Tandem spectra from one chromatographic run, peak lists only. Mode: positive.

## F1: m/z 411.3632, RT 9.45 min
m/z       Intensity
82.946    0.067
152.151   0.051
203.148   0.051
255.218   0.070
266.930   0.060
275.275   0.053
277.142   0.088
313.173   0.058
331.955   0.053
411.358   1.000

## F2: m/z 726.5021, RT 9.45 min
m/z       Intensity
263.176   0.136
457.290   0.123
480.324   0.114
525.353   0.130
592.552   0.130
685.443   0.225
723.563   0.161
724.005   0.176
724.467   0.117
726.504   1.000

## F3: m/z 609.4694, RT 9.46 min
m/z       Intensity
162.133   0.103
181.102   0.110
281.337   0.117
310.313   0.172
357.264   0.148
574.156   0.124
606.623   0.107
607.420   0.210
607.544   0.248
609.470   1.000

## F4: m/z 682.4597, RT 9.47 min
m/z       Intensity
207.145   0.088
233.111   0.104
304.183   0.088
305.865   0.086
313.203   0.102
401.234   0.096
403.237   0.104
497.351   0.083
679.454   0.139
682.468   1.000

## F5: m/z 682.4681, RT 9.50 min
m/z       Intensity
135.068   0.105
195.145   0.092
273.187   0.134
283.262   0.220
397.189   0.097
679.457   0.129
679.642   0.173
680.465   0.265
680.812   0.100
682.469   1.000

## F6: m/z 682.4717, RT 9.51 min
m/z       Intensity
283.269   0.119
313.193   0.067
331.225   0.059
401.234   0.059
403.249   0.080
679.450   0.069
679.489   0.071
679.545   0.078
680.534   0.071
682.468   1.000

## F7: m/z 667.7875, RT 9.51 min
m/z       Intensity
99.084    0.456
108.085   0.588
217.114   0.514
223.074   0.500
460.076   0.514
467.308   0.500
648.773   0.485
664.451   0.647
665.475   1.000
665.566   0.852

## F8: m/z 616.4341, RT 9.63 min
m/z       Intensity
243.939   0.340
245.941   0.425
247.931   0.367
331.960   0.440
393.969   0.371
455.985   0.351
476.000   0.398
477.998   0.448
540.003   0.510
616.435   1.000

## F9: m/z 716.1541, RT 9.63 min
m/z       Intensity
108.083   0.144
117.085   0.128
157.121   0.156
221.152   0.128
292.875   0.132
294.937   0.124
394.876   0.128
467.321   0.152
713.240   0.124
716.151   1.000

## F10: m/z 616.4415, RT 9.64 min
m/z       Intensity
243.942   0.577
245.939   0.741
247.928   0.459
287.950   0.479
289.938   0.421
331.957   0.603
393.969   0.626
540.003   0.741
558.016   0.465
616.434   1.000

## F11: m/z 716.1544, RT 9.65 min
m/z       Intensity
87.046    0.176
193.779   0.227
652.551   0.182
662.451   0.189
665.484   0.189
692.935   0.189
713.979   0.227
714.531   0.264
714.601   0.208
716.150   1.000

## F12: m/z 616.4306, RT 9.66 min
m/z       Intensity
243.942   0.307
247.933   0.448
289.943   0.301
329.954   0.304
393.967   0.407
413.976   0.277
477.986   0.369
540.003   0.891
558.017   0.269
616.430   1.000

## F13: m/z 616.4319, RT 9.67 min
m/z       Intensity
243.937   0.397
245.937   0.687
247.931   0.563
289.940   0.476
329.964   0.428
352.948   0.389
413.971   0.397
475.989   0.683
540.003   0.825
616.431   1.000

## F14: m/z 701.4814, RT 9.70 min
m/z       Intensity
87.045    0.089
115.065   0.096
203.055   0.084
295.198   0.079
338.839   0.079
373.232   0.084
525.346   0.079
596.480   0.079
695.687   0.081
701.480   1.000

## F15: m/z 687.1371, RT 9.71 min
m/z       Intensity
117.089   0.108
166.132   0.112
175.134   0.099
563.383   0.091
683.542   0.101
684.534   0.236
684.630   0.084
685.432   0.335
685.553   0.146
687.135   1.000

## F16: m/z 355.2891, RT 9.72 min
m/z       Intensity
142.094   0.296
207.064   0.310
211.160   0.422
215.144   0.268
223.093   0.253
286.816   0.282
337.201   0.282
353.267   1.000
353.359   0.394

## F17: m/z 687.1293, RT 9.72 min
m/z       Intensity
81.031    0.085
117.086   0.118
175.133   0.085
683.541   0.244
683.989   0.091
684.556   0.077
684.720   0.112
685.441   0.153
685.562   0.137
687.138   1.000

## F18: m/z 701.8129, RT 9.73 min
m/z       Intensity
100.086   0.108
294.207   0.108
329.898   0.096
383.256   0.108
402.235   0.133
673.145   0.118
698.580   0.118
698.983   0.093
699.565   0.121
701.815   1.000

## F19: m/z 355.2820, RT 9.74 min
m/z       Intensity
95.082    0.058
103.075   0.055
158.961   0.080
195.123   0.083
216.991   0.071
245.021   0.071
260.010   0.058
353.184   0.052
353.347   0.135
355.281   1.000

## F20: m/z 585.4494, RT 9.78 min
m/z       Intensity
177.084   0.049
179.060   0.060
203.181   0.045
264.034   0.042
274.936   0.047
295.128   0.045
405.084   0.043
535.976   0.058
558.013   0.097
585.449   1.000

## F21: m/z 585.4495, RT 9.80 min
m/z       Intensity
97.102    0.032
175.128   0.034
258.966   0.032
295.139   0.035
405.728   0.035
415.106   0.044
415.256   0.043
530.393   0.039
582.552   0.038
585.447   1.000

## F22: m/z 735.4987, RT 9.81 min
m/z       Intensity
292.247   0.108
462.811   0.143
563.343   0.143
707.273   0.124
731.746   0.115
732.513   0.111
733.513   0.143
733.629   0.118
733.994   0.226
735.502   1.000

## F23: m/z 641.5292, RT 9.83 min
m/z       Intensity
181.080   0.071
353.208   0.076
379.738   0.054
439.274   0.065
507.324   0.056
620.626   0.056
638.944   0.093
639.292   0.086
639.510   0.313
641.531   1.000

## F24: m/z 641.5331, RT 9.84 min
m/z       Intensity
151.083   0.031
203.053   0.043
360.256   0.032
410.283   0.031
638.438   0.060
638.974   0.052
639.382   0.045
639.444   0.039
639.512   0.155
641.535   1.000

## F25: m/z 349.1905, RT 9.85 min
m/z       Intensity
98.985    0.044
155.117   0.042
181.944   0.032
257.028   0.042
289.146   0.041
293.127   0.039
325.950   0.033
332.844   0.033
347.201   0.042
349.186   1.000

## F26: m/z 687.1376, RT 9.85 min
m/z       Intensity
305.896   0.125
390.315   0.404
391.305   0.164
564.386   0.100
684.559   0.132
684.973   0.113
685.155   0.096
685.438   0.392
685.540   0.105
687.136   1.000

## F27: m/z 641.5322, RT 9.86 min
m/z       Intensity
251.124   0.033
283.818   0.030
303.094   0.036
624.405   0.038
638.167   0.070
638.951   0.040
639.290   0.044
639.349   0.039
639.514   0.103
641.533   1.000

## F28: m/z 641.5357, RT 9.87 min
m/z       Intensity
115.078   0.023
348.178   0.022
407.256   0.023
588.047   0.022
637.543   0.029
638.165   0.027
638.432   0.022
638.510   0.059
639.499   0.088
641.530   1.000

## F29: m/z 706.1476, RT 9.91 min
m/z       Intensity
216.049   0.148
234.961   0.175
390.311   0.211
445.274   0.157
633.411   0.143
677.578   0.184
687.795   0.152
703.470   0.211
704.485   0.148
706.148   1.000

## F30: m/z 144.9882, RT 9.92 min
m/z       Intensity
112.955   0.037
116.966   0.035
121.966   1.000
122.092   0.055
131.963   0.171

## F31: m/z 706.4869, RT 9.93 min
m/z       Intensity
274.744   0.130
321.818   0.114
328.949   0.130
368.999   0.111
465.344   0.111
639.493   0.211
653.423   0.117
703.535   0.196
704.567   0.120
706.484   1.000

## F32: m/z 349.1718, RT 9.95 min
m/z       Intensity
89.063    0.771
99.045    0.500
151.169   0.646
179.046   0.479
273.146   0.437
297.159   0.583
304.263   0.437
305.892   0.500
347.177   0.604
347.210   1.000

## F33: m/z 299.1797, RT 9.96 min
m/z       Intensity
89.061    0.074
119.086   0.058
125.094   0.058
154.094   0.066
164.114   0.079
253.180   0.163
255.178   0.058
263.236   0.050
297.170   0.066
299.184   1.000

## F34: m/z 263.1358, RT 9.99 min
m/z       Intensity
120.964   0.146
212.882   0.091
222.122   0.091
233.896   0.194
238.873   0.134
251.908   0.095
253.894   0.091
261.129   1.000
261.246   0.095
263.136   0.375

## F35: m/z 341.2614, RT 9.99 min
m/z       Intensity
101.071   0.073
135.002   0.114
174.100   0.096
218.080   0.070
254.982   0.094
259.096   0.096
284.288   0.067
339.007   0.073
339.289   0.096
341.266   1.000

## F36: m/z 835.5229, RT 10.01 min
m/z       Intensity
173.078   1.000
174.080   0.091
323.148   0.102
391.311   0.097
685.434   0.135
831.912   0.102
832.879   0.162
832.919   0.109
833.227   0.139
833.574   0.153

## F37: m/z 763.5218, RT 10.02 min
m/z       Intensity
101.071   1.000
102.070   0.109
237.158   0.109
551.714   0.095
676.808   0.095
706.149   0.142
706.495   0.187
719.943   0.117
735.476   0.103
761.476   0.128

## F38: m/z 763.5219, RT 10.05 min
m/z       Intensity
101.071   1.000
159.003   0.070
215.144   0.063
299.206   0.065
447.269   0.074
580.540   0.063
706.484   0.097
717.732   0.072
730.523   0.076
761.585   0.112

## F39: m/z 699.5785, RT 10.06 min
m/z       Intensity
247.823   0.046
380.242   0.051
524.339   0.051
533.445   0.046
696.499   0.146
696.991   0.121
697.358   0.045
697.491   0.102
697.550   0.077
699.574   1.000

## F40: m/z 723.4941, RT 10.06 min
m/z       Intensity
495.267   0.062
551.329   0.046
607.395   0.085
663.452   0.137
664.455   0.068
685.435   1.000
686.442   0.289
687.442   0.057
721.164   0.058
721.482   0.044

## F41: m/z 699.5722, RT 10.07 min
m/z       Intensity
226.950   0.034
612.415   0.038
663.937   0.041
696.134   0.038
696.496   0.159
696.997   0.238
697.367   0.032
697.505   0.069
697.555   0.079
699.576   1.000

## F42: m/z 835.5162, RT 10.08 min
m/z       Intensity
173.079   1.000
174.079   0.123
312.191   0.052
351.252   0.055
390.067   0.058
685.435   0.058
832.684   0.075
832.889   0.087
833.225   0.062
833.597   0.104

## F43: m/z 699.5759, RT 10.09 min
m/z       Intensity
273.187   0.047
389.279   0.032
409.766   0.028
496.833   0.031
545.365   0.029
696.494   0.109
696.993   0.061
697.496   0.070
697.558   0.030
699.572   1.000

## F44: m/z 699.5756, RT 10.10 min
m/z       Intensity
117.090   0.034
267.181   0.025
441.300   0.029
547.019   0.026
696.495   0.126
696.986   0.114
697.038   0.046
697.497   0.045
697.553   0.057
699.573   1.000

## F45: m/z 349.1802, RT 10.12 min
m/z       Intensity
83.086    0.276
113.069   0.345
220.107   0.380
235.102   0.535
305.128   0.449
347.109   0.535
347.196   1.000

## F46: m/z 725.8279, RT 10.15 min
m/z       Intensity
441.316   0.125
663.462   0.113
685.433   1.000
686.442   0.682
687.445   0.272
717.180   0.118
723.526   0.113
724.144   0.111
724.287   0.161
725.831   0.268

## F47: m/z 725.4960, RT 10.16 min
m/z       Intensity
157.123   0.090
299.874   0.115
533.578   0.092
685.437   1.000
686.428   0.519
687.445   0.152
703.436   0.097
723.300   0.142
723.592   0.095
723.697   0.135

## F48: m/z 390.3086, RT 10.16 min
m/z       Intensity
99.045    0.060
108.080   0.057
221.069   0.057
225.018   0.060
292.016   0.074
345.197   0.063
347.261   0.063
361.950   0.063
388.217   0.071
390.309   1.000

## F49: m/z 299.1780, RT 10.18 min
m/z       Intensity
90.976    0.069
95.086    0.053
133.087   0.074
217.102   0.063
226.002   0.063
271.089   0.063
283.170   0.042
293.027   0.042
297.166   0.098
299.180   1.000

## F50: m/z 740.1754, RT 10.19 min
m/z       Intensity
175.037   0.147
438.789   0.151
532.353   0.161
556.691   0.147
669.469   0.147
700.497   0.147
737.511   0.211
738.295   0.142
738.510   0.197
740.173   1.000

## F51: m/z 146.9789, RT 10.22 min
m/z       Intensity
116.952   0.038
121.967   0.111
123.965   1.000
126.077   0.046
135.968   0.040
146.981   0.475

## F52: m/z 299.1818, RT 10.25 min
m/z       Intensity
90.972    0.068
134.994   0.042
195.101   0.039
232.133   0.041
253.178   0.085
254.186   0.048
261.906   0.042
297.128   0.039
297.166   0.050
299.182   1.000

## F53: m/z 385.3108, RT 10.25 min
m/z       Intensity
95.098    0.295
120.967   0.284
181.119   0.274
197.074   0.347
206.015   0.253
214.974   0.337
245.068   0.253
247.024   0.347
383.006   0.263
383.306   1.000

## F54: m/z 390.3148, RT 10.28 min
m/z       Intensity
79.054    0.882
80.947    0.853
89.074    0.853
132.995   0.618
147.999   0.677
167.996   0.706
271.106   1.000
348.996   0.647
382.202   0.942
386.806   0.706

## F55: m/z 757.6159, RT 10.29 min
m/z       Intensity
217.081   0.071
749.920   0.075
751.801   0.064
753.519   0.244
753.776   0.141
754.027   0.070
755.529   0.073
755.596   0.145
755.861   0.105
757.611   1.000

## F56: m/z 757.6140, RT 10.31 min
m/z       Intensity
589.480   0.030
753.530   0.062
753.775   0.065
754.013   0.069
754.076   0.031
754.274   0.055
754.535   0.028
755.462   0.036
755.594   0.058
757.615   1.000

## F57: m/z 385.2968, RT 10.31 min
m/z       Intensity
110.024   0.092
141.055   0.071
181.083   0.065
195.066   0.071
211.070   0.082
253.142   0.087
270.029   0.071
383.275   0.231
383.319   0.060
385.293   1.000

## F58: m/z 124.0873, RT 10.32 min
m/z       Intensity
83.059    0.042
124.087   1.000

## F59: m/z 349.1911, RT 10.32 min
m/z       Intensity
104.994   0.435
116.992   0.739
151.098   0.522
181.086   0.609
191.000   0.348
214.007   0.543
347.062   0.478
347.153   1.000
347.187   0.913

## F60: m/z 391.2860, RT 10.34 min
m/z       Intensity
183.067   1.000
188.977   0.943
206.891   0.829
226.947   0.686
251.095   0.771
281.093   0.686
331.158   0.657
353.689   0.714
389.182   0.829
389.247   0.686

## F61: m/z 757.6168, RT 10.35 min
m/z       Intensity
223.098   0.029
247.165   0.024
273.189   0.023
357.784   0.029
735.199   0.024
753.760   0.076
754.186   0.031
754.268   0.023
755.167   0.025
757.616   1.000

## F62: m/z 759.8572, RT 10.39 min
m/z       Intensity
123.080   0.032
325.897   0.039
351.733   0.033
366.250   0.032
373.721   0.032
589.485   0.033
755.533   0.043
757.011   0.037
757.615   1.000
759.852   0.162

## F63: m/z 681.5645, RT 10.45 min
m/z       Intensity
101.077   0.076
250.153   0.085
251.034   0.101
261.122   0.076
295.058   0.073
363.247   0.073
398.944   0.073
470.825   0.076
621.443   0.079
681.559   1.000

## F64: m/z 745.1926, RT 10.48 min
m/z       Intensity
101.095   0.982
248.835   0.661
267.178   1.000
307.705   0.607
364.757   0.714
583.026   0.732
725.500   0.732
741.367   0.786
741.508   0.696
742.435   0.696

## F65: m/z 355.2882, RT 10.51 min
m/z       Intensity
103.077   0.112
156.916   0.039
178.052   0.047
189.061   0.051
258.973   0.043
301.031   0.037
353.150   0.091
353.264   0.116
353.346   0.107
355.283   1.000
